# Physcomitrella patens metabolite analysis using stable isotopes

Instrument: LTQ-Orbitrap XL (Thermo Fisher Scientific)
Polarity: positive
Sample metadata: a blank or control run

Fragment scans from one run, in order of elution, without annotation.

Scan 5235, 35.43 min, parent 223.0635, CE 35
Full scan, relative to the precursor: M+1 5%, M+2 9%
207.093:100 208.978:8 213.321:3

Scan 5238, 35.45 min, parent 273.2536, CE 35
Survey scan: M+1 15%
228.196:100 252.113:4 255.150:10

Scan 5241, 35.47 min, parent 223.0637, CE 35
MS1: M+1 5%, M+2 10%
207.089:100 209.004:9 213.308:2

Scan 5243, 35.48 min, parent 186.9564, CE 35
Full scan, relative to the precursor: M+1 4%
97.040:16 115.077:31 125.019:25 128.960:9 138.137:2 142.896:23 145.959:100 164.006:10

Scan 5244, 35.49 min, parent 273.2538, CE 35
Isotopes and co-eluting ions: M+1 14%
227.163:3 228.221:100 231.746:3 241.120:2 252.214:7 255.053:6

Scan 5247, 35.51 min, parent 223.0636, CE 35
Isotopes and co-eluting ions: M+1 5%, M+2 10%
207.076:100 208.992:9

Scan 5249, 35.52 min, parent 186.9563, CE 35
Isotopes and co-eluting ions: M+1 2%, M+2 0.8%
97.129:14 114.971:27 124.981:23 129.043:10 142.119:3 142.998:21 145.964:100 164.001:6

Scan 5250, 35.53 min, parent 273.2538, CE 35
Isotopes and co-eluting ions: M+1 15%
228.173:100 231.882:3 241.228:2 252.013:3 255.146:5

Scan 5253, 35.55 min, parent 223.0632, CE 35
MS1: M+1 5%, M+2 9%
207.047:100 209.068:8

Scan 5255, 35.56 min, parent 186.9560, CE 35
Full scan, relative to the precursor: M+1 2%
97.083:16 115.088:29 124.981:23 129.110:9 142.995:24 145.976:100 163.956:7

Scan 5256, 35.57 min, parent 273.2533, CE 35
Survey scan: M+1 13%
228.157:100 252.186:5 255.302:3

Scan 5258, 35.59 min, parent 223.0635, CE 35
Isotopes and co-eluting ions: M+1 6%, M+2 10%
207.100:100 208.084:18 209.079:8

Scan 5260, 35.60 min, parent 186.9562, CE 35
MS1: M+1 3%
97.054:17 115.029:33 125.001:25 129.033:10 142.181:2 142.990:25 145.985:100 163.975:8

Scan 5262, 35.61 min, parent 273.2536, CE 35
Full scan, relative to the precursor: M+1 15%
215.204:2 228.126:100 231.986:3 251.762:2 254.955:9 260.019:2

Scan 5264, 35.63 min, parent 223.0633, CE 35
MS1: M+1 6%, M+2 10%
207.118:100 208.137:18 209.079:8

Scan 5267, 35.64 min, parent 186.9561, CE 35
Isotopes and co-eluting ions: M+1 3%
97.028:15 115.064:31 124.952:26 129.078:10 143.017:23 145.986:100 163.945:6

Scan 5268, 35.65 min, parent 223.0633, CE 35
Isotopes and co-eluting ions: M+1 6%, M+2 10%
182.940:3 207.214:40 208.105:100 209.120:4 210.112:10

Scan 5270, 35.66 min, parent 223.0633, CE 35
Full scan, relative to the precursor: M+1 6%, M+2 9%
207.076:100 208.149:19 209.083:8

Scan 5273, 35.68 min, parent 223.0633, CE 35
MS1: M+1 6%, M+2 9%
182.942:3 207.178:46 208.121:100 209.081:4 210.052:10

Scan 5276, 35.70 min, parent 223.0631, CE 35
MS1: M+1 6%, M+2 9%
207.089:100 208.105:18 209.048:9

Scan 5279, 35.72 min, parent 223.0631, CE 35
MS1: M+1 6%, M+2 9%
182.978:4 207.065:39 208.086:100 209.043:4 210.113:8

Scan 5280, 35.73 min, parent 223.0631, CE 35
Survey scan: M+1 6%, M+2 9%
209.003:100 211.128:9

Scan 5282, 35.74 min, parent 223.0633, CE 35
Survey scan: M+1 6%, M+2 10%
207.102:100 208.127:18 209.074:9

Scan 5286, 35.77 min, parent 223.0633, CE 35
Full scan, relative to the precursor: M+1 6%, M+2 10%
183.024:4 207.122:25 208.107:100 209.030:2 210.029:9

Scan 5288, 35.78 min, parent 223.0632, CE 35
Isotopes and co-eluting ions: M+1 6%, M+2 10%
207.064:100 208.106:19 209.057:8

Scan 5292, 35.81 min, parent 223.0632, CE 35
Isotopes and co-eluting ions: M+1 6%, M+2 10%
183.072:6 207.071:13 208.085:100 209.245:2 210.058:7

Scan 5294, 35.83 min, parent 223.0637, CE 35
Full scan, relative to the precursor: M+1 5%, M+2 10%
207.060:100 208.064:19 209.096:9

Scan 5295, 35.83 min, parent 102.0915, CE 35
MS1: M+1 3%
60.141:78 74.236:18 81.688:100 85.042:4 90.324:29

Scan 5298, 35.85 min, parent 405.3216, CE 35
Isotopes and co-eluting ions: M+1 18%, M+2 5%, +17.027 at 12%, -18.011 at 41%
154.980:3 186.889:6 194.106:3 253.173:5 268.929:5 279.080:3 280.014:3 291.133:3 301.300:7 310.026:3 314.000:4 315.093:6 328.841:4 338.355:35 342.291:100 343.763:3 350.174:3 355.438:25 356.191:57 358.303:9 360.226:79 362.250:3 364.211:6 373.965:16 387.153:92 388.274:21 389.272:9 395.412:3

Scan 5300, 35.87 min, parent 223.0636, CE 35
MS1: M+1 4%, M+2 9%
183.126:3 207.040:100 208.071:20 209.065:9

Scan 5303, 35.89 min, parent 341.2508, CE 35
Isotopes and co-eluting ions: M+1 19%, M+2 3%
149.197:3 231.240:2 245.193:2 247.231:5 323.221:100

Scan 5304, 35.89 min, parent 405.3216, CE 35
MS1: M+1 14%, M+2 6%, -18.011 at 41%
141.115:3 155.115:12 159.199:3 169.162:3 196.216:3 210.152:2 249.095:5 287.243:4 299.129:3 317.083:6 324.195:3 337.185:6 338.227:29 342.246:100 345.192:4 351.387:2 354.952:13 356.164:70 359.196:17 360.032:17 361.687:3 363.886:12 369.961:2 381.859:7 384.861:6 387.292:57 388.063:16 395.990:8

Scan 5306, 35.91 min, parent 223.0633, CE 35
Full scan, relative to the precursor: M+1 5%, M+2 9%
183.069:4 205.170:2 207.071:100 208.091:20 209.055:9 213.178:4

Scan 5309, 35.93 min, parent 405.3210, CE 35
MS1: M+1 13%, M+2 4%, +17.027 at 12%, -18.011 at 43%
137.001:4 195.012:3 196.905:4 209.025:4 235.244:4 253.127:4 293.159:4 310.145:2 329.000:3 338.365:43 341.777:48 342.394:100 343.145:3 347.188:4 355.685:21 356.300:93 358.708:3 359.890:52 363.770:9 368.833:4 370.264:16 373.950:22 375.716:4 378.457:3 382.028:7 387.000:49 388.039:21 395.684:5

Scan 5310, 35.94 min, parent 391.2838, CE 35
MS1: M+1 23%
137.155:5 138.144:2 149.092:100 167.051:21 260.248:5 260.853:3 278.958:31 341.236:31 342.235:22 358.811:2 359.941:11 372.856:7

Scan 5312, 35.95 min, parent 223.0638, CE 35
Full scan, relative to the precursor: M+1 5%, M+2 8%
182.994:4 205.128:3 207.062:100 208.068:20 209.040:9

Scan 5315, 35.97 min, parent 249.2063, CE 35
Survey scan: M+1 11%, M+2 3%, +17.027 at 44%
97.106:5 109.077:3 111.111:3 117.121:42 133.001:8 149.173:3 151.043:5 153.199:3 159.094:4 163.149:2 165.084:4 173.106:100 174.963:51 181.217:4 189.191:5 191.090:8 192.940:6 203.118:11 207.231:4 208.025:8 213.270:5 221.097:4 231.148:27 232.152:3 239.781:3

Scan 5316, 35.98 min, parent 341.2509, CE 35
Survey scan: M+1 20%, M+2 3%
149.175:3 231.175:2 305.291:2 323.236:100

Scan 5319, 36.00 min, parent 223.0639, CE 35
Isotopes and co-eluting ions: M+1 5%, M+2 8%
207.082:100 209.062:9

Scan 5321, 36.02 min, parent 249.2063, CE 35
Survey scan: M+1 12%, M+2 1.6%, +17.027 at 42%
94.956:7 101.061:8 109.098:8 114.933:35 117.159:41 134.963:5 172.139:12 173.075:100 175.133:44 187.139:3 190.941:8 203.191:5 203.987:2 208.079:7 212.955:3 221.155:6 227.199:2 231.173:35 237.831:3

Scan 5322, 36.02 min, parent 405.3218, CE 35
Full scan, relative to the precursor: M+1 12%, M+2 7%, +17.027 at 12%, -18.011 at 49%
155.144:4 177.210:2 191.164:2 220.988:2 263.249:2 334.218:3 338.169:8 340.834:6 342.231:100 345.025:3 351.397:4 355.206:5 356.147:61 358.957:10 360.221:25 363.773:9 369.447:3 370.265:4 373.926:8 377.078:3 387.313:28 388.283:7

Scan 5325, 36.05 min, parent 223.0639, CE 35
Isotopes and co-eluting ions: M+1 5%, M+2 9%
207.068:100 209.060:9

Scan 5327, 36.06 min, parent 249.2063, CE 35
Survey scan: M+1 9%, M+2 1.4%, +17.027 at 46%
100.949:21 109.135:8 115.036:88 117.121:79 133.072:6 135.070:6 147.082:7 159.132:23 174.981:100 177.063:5 179.158:4 187.233:11 189.153:17 190.979:22 192.973:5 203.077:6 205.139:10 206.937:6 208.128:23 209.885:6 213.089:7 221.895:5 226.094:7 228.142:7 231.026:95 231.790:8 233.231:5 237.269:6

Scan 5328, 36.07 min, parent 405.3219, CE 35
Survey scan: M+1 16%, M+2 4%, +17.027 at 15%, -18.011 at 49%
124.126:4 155.132:7 167.080:2 253.252:7 279.920:3 309.378:3 337.174:3 338.149:25 341.052:25 342.278:100 347.261:2 355.126:8 356.162:58 359.438:24 360.257:22 363.269:3 363.926:18 369.035:6 370.217:4 371.436:3 373.119:3 382.988:2 387.295:38 388.217:7 390.120:2 391.282:3 395.880:2

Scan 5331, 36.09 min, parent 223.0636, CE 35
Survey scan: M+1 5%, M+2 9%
207.063:100 209.006:8

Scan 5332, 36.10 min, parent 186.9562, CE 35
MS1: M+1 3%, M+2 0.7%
97.014:16 115.094:29 125.078:24 129.028:8 143.070:23 145.958:100 163.894:10

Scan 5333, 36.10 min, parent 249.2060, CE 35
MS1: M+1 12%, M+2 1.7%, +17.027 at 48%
115.017:36 117.130:52 134.964:4 149.150:3 159.183:9 165.158:6 173.138:100 175.099:54 176.863:2 189.210:9 191.196:9 193.033:3 207.091:7 208.043:10 217.085:4 221.064:8 231.193:52 233.112:3

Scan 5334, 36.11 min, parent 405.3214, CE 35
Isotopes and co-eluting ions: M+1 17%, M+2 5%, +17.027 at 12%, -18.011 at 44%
136.074:3 205.129:2 219.133:5 253.228:2 307.363:8 310.321:2 311.947:6 315.323:5 316.965:3 333.349:3 337.160:5 338.278:29 342.293:100 345.391:7 355.997:86 356.663:3 360.249:24 361.239:4 362.936:18 363.938:4 369.656:9 373.324:4 374.134:5 382.251:5 387.253:54 388.138:8

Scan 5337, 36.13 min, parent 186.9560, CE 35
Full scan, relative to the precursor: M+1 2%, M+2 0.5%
97.136:15 115.056:27 125.039:24 129.017:8 136.061:2 142.926:25 145.943:100 163.954:9

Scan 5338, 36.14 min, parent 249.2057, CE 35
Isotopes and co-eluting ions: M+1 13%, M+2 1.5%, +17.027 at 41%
81.113:2 99.116:3 115.030:37 132.973:3 135.053:2 159.079:12 165.021:3 167.150:3 173.062:100 175.124:43 189.197:2 191.201:4 193.040:2 202.980:2 207.022:4 208.145:4 221.128:3 225.985:4 227.876:5 229.145:3 231.142:39 232.807:2

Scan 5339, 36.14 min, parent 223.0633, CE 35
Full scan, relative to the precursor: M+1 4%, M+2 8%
207.074:100 209.098:8
